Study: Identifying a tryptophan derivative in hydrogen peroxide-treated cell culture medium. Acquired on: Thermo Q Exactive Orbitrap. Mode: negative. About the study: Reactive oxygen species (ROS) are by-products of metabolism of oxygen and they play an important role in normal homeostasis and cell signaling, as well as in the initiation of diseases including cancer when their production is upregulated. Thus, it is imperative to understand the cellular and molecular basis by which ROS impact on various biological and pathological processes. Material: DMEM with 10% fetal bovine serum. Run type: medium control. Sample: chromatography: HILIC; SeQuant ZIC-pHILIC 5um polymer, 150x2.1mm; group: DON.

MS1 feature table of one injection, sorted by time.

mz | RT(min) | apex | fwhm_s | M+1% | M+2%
333.059 | 12.65 | 2.6e6 | 11 | 9 | 2
103.003 | 12.65 | 7.6e5 | 14 | 3 | -
90.970 | 12.65 | 6.5e5 | 183 | - | -
259.022 | 12.65 | 2.9e5 | 23 | 5 | -
236.988 | 12.81 | 3.1e5 | 13 | 4 | 3
133.013 | 12.85 | 1.6e7 | 13 | 5 | 1
137.027 | 12.85 | 1.3e6 | 12 | - | -
115.003 | 12.85 | 9.9e5 | 13 | 4 | 1
308.099 | 12.87 | 2.8e5 | 10 | 11 | 10
106.040 | 13.03 | 3.1e5 | 16 | 4 | -
179.055 | 13.12 | 4.0e6 | 12 | 6 | 1
174.946 | 13.12 | 1.1e6 | 65 | - | -
183.974 | 13.12 | 3.5e5 | 17 | - | -
282.020 | 13.12 | 2.9e5 | 13 | 5 | -
96.968 | 13.14 | 8.5e6 | 73 | 0 | 1
565.049 | 13.14 | 3.9e6 | 12 | 21 | 5
194.946 | 13.14 | 1.6e6 | 29 | - | -
78.958 | 13.14 | 1.2e6 | 69 | - | -
254.913 | 13.14 | 1.1e6 | 31 | - | -
277.033 | 13.14 | 8.7e5 | 13 | 5 | 2
176.935 | 13.14 | 6.1e5 | 29 | - | -
314.880 | 13.25 | 2.6e5 | 35 | - | -
152.985 | 13.29 | 4.9e5 | 13 | 3 | 4
252.924 | 13.38 | 4.7e5 | 62 | - | -
307.151 | 13.47 | 2.7e5 | 14 | 11 | -
259.022 | 13.52 | 5.5e5 | 14 | 5 | 2
425.081 | 13.55 | 1.0e6 | 13 | - | -
426.078 | 13.55 | 8.5e5 | 13 | 6 | 7
429.088 | 13.57 | 3.3e5 | 13 | - | -
430.085 | 13.57 | 2.9e5 | 13 | 6 | 7
440.133 | 13.62 | 4.4e5 | 14 | 17 | 2
199.969 | 13.82 | 1.2e6 | 25 | 3 | 7
203.976 | 13.85 | 4.2e5 | 25 | - | -
348.903 | 13.94 | 3.2e5 | 32 | 14 | 11
194.936 | 14.01 | 5.6e5 | 35 | - | -
305.567 | 14.10 | 3.8e5 | 11 | 55 | -
168.980 | 14.10 | 3.3e5 | 13 | 3 | 4
612.143 | 14.12 | 5.5e5 | 11 | 56 | 16
611.146 | 14.12 | 2.7e5 | 11 | - | -
252.915 | 14.15 | 2.9e5 | 33 | - | -
270.925 | 14.26 | 6.4e5 | 36 | - | -
288.950 | 14.38 | 2.8e5 | 8 | - | -
88.987 | 14.40 | 2.1e6 | 12 | 2 | 1
96.959 | 14.56 | 1.3e8 | 8 | 0 | 5
194.976 | 14.56 | 3.4e5 | 10 | - | -
194.927 | 14.58 | 4.9e7 | 16 | 0 | 8
96.941 | 14.58 | 1.6e6 | 7 | - | -
216.909 | 14.58 | 1.4e6 | 22 | - | -
118.941 | 14.58 | 1.0e6 | 22 | - | -
97.958 | 14.58 | 9.0e5 | 15 | - | -
195.926 | 14.58 | 7.0e5 | 16 | - | -
176.916 | 14.58 | 6.9e5 | 14 | - | -
254.894 | 14.58 | 3.0e5 | 18 | - | -
136.939 | 14.58 | 2.9e5 | 19 | 13 | -
152.917 | 14.60 | 2.7e5 | 20 | - | -
96.976 | 14.63 | 1.5e6 | 8 | - | -
96.941 | 14.63 | 8.3e5 | 7 | - | -
314.877 | 14.65 | 2.6e5 | 19 | - | -
96.976 | 14.71 | 7.4e5 | 8 | - | -
138.970 | 14.76 | 4.4e5 | 9 | - | -
173.008 | 14.78 | 4.6e5 | 11 | 7 | -
174.937 | 14.80 | 1.1e6 | 64 | - | -
270.925 | 14.87 | 6.8e5 | 25 | - | -
216.981 | 14.87 | 6.0e5 | 12 | 6 | 4
348.903 | 14.94 | 2.5e5 | 25 | 16 | 13
174.946 | 15.10 | 3.1e5 | 71 | - | -
191.019 | 15.33 | 5.0e5 | 57 | 8 | 3
386.034 | 15.80 | 1.5e6 | 14 | 6 | 10
387.031 | 15.80 | 1.2e6 | 14 | 5 | 7
194.905 | 16.77 | 4.3e5 | 86 | - | -
209.009 | 16.91 | 3.5e5 | 13 | 8 | -
116.927 | 17.00 | 3.5e5 | 83 | - | -
106.040 | 17.19 | 2.7e5 | 18 | 5 | -
131.082 | 17.28 | 2.8e5 | 28 | 4 | -
116.927 | 18.16 | 6.4e5 | 19 | - | -
194.905 | 18.18 | 7.3e5 | 18 | - | -
74.993 | 18.32 | 3.2e5 | 559 | - | -
112.936 | 18.46 | 1.5e6 | 11 | - | -
235.953 | 18.55 | 2.8e5 | 374 | - | -
145.097 | 18.87 | 3.2e6 | 24 | 6 | -
153.111 | 18.87 | 5.3e5 | 25 | - | -
172.957 | 19.13 | 1.5e6 | 434 | - | -
96.959 | 19.70 | 8.7e5 | 285 | - | -
106.040 | 19.79 | 3.4e5 | 22 | 5 | 1
173.104 | 19.92 | 3.9e6 | 30 | - | -
131.082 | 19.92 | 4.6e5 | 30 | - | -
154.946 | 19.92 | 2.5e5 | 383 | - | -
183.112 | 19.94 | 1.9e6 | 30 | 0 | -
90.970 | 23.17 | 9.9e5 | 559 | - | -
94.992 | 23.75 | 1.0e6 | 206 | - | -
156.942 | 24.03 | 4.0e5 | 84 | - | -
100.000 | 24.18 | 9.3e5 | 8 | - | -
162.921 | 24.18 | 7.4e5 | 14 | - | -
167.960 | 24.25 | 4.1e5 | 59 | - | -
269.928 | 24.28 | 4.1e5 | 49 | - | -
96.987 | 24.32 | 2.3e6 | 27 | - | -
163.962 | 24.32 | 8.8e5 | 54 | - | -
228.994 | 24.32 | 6.1e5 | 20 | - | -
246.942 | 24.32 | 3.7e5 | 40 | - | -
747.790 | 24.32 | 2.6e5 | 36 | - | -
100.966 | 24.35 | 4.2e5 | 23 | - | -
164.963 | 24.39 | 8.0e5 | 54 | - | -
184.969 | 24.42 | 7.3e5 | 35 | - | -
134.972 | 24.42 | 5.5e5 | 53 | - | -
272.922 | 24.45 | 8.0e6 | 53 | 4 | -
206.949 | 24.45 | 7.6e6 | 58 | 4 | -
356.904 | 24.45 | 5.2e6 | 45 | - | -
80.011 | 24.45 | 4.9e6 | 59 | 2 | -
440.886 | 24.45 | 3.7e6 | 49 | 6 | -
325.904 | 24.45 | 1.9e6 | 41 | - | -
250.940 | 24.45 | 1.2e6 | 54 | - | -
493.869 | 24.45 | 1.1e6 | 33 | - | -
524.869 | 24.45 | 8.2e5 | 44 | - | -
507.836 | 24.45 | 8.0e5 | 45 | - | -
162.996 | 24.45 | 7.6e5 | 23 | - | -
162.921 | 24.45 | 6.5e5 | 10 | - | -
535.860 | 24.45 | 5.7e5 | 33 | - | -
643.798 | 24.45 | 5.5e5 | 30 | - | -
334.922 | 24.45 | 5.4e5 | 49 | - | -
101.003 | 24.45 | 4.9e5 | 23 | - | -
335.398 | 24.45 | 4.9e5 | 38 | - | -
641.825 | 24.45 | 4.8e5 | 34 | - | -
432.370 | 24.45 | 4.5e5 | 42 | - | -
719.765 | 24.45 | 4.5e5 | 34 | - | -
294.994 | 24.45 | 4.2e5 | 27 | - | -
421.379 | 24.45 | 4.2e5 | 33 | - | -
401.012 | 24.45 | 4.2e5 | 20 | - | -
672.826 | 24.45 | 3.7e5 | 31 | - | -
188.985 | 24.45 | 3.3e5 | 29 | - | -
185.971 | 24.45 | 3.2e5 | 48 | - | -
758.780 | 24.45 | 3.1e5 | 25 | - | -
326.406 | 24.45 | 3.0e5 | 28 | - | -
886.728 | 24.45 | 3.0e5 | 40 | - | -
619.843 | 24.45 | 2.8e5 | 33 | - | -
527.344 | 24.45 | 2.7e5 | 35 | - | -
485.352 | 24.45 | 2.5e5 | 16 | - | -
378.886 | 24.49 | 7.4e6 | 42 | - | -
336.895 | 24.49 | 4.5e6 | 40 | 7 | -
665.780 | 24.49 | 2.8e6 | 36 | 13 | -
453.850 | 24.49 | 2.6e6 | 38 | - | -
632.794 | 24.49 | 2.1e6 | 36 | 13 | -
367.895 | 24.49 | 2.0e6 | 40 | 10 | -
526.829 | 24.49 | 1.6e6 | 35 | 8 | -
409.886 | 24.49 | 1.3e6 | 38 | 11 | -
590.816 | 24.49 | 1.3e6 | 38 | - | -
145.983 | 24.49 | 1.2e6 | 46 | - | -
621.816 | 24.49 | 1.0e6 | 36 | 16 | -
654.789 | 24.49 | 9.9e5 | 35 | 12 | -
579.825 | 24.49 | 9.3e5 | 32 | - | -
124.001 | 24.49 | 8.9e5 | 53 | - | -
663.808 | 24.49 | 5.4e5 | 27 | - | -
139.993 | 24.49 | 5.1e5 | 35 | - | -
588.843 | 24.49 | 5.0e5 | 35 | - | -
789.406 | 24.49 | 4.9e5 | 28 | - | -
337.397 | 24.49 | 4.5e5 | 42 | 67 | -
696.781 | 24.49 | 3.9e5 | 23 | - | -
463.371 | 24.49 | 3.8e5 | 16 | 65 | -
632.808 | 24.49 | 3.8e5 | 37 | - | -
705.800 | 24.49 | 3.4e5 | 32 | - | -
860.050 | 24.49 | 3.2e5 | 32 | - | -
482.878 | 24.49 | 3.2e5 | 16 | - | -
813.736 | 24.49 | 3.0e5 | 22 | - | -
950.690 | 24.49 | 2.9e5 | 14 | - | -
182.999 | 24.49 | 2.6e5 | 29 | - | -
228.931 | 24.52 | 8.2e7 | 53 | - | -
294.903 | 24.52 | 6.0e7 | 49 | - | -
367.882 | 24.52 | 3.1e7 | 42 | - | -
100.000 | 24.52 | 2.7e6 | 36 | - | -
368.384 | 24.52 | 2.5e6 | 40 | - | -
579.812 | 24.52 | 2.3e6 | 36 | 11 | -
930.693 | 24.52 | 1.9e6 | 36 | 14 | 7
165.972 | 24.52 | 1.8e6 | 29 | - | -
526.842 | 24.52 | 1.7e6 | 35 | - | -
106.040 | 24.52 | 1.1e6 | 12 | - | -
683.441 | 24.52 | 9.6e5 | 27 | - | -
336.900 | 24.52 | 8.2e5 | 45 | - | -
613.299 | 24.52 | 5.9e5 | 36 | - | -
354.893 | 24.52 | 5.2e5 | 26 | - | -
560.317 | 24.52 | 5.0e5 | 35 | - | -
760.754 | 24.52 | 4.5e5 | 32 | - | -
686.277 | 24.52 | 4.4e5 | 26 | - | -
146.979 | 24.52 | 3.5e5 | 42 | - | -
648.119 | 24.52 | 3.5e5 | 16 | - | -
866.719 | 24.52 | 3.1e5 | 21 | - | -
334.896 | 24.56 | 4.8e7 | 49 | - | -
347.886 | 24.56 | 3.7e7 | 42 | 4 | -
440.861 | 24.56 | 1.7e7 | 45 | 4 | 2
612.797 | 24.56 | 1.3e7 | 40 | 7 | -
389.877 | 24.56 | 6.3e6 | 36 | - | -
312.914 | 24.56 | 6.0e6 | 47 | 4 | 2
314.900 | 24.56 | 4.7e6 | 42 | - | -
205.965 | 24.56 | 4.3e6 | 27 | 3 | -
431.868 | 24.56 | 3.8e6 | 38 | 7 | -
718.763 | 24.56 | 3.7e6 | 36 | - | -
559.815 | 24.56 | 3.0e6 | 38 | 9 | -
473.860 | 24.56 | 2.3e6 | 38 | - | -
515.851 | 24.56 | 1.8e6 | 36 | 11 | -
568.834 | 24.56 | 1.7e6 | 36 | 9 | -
451.878 | 24.56 | 1.2e6 | 37 | - | -
652.816 | 24.56 | 6.7e5 | 32 | - | -
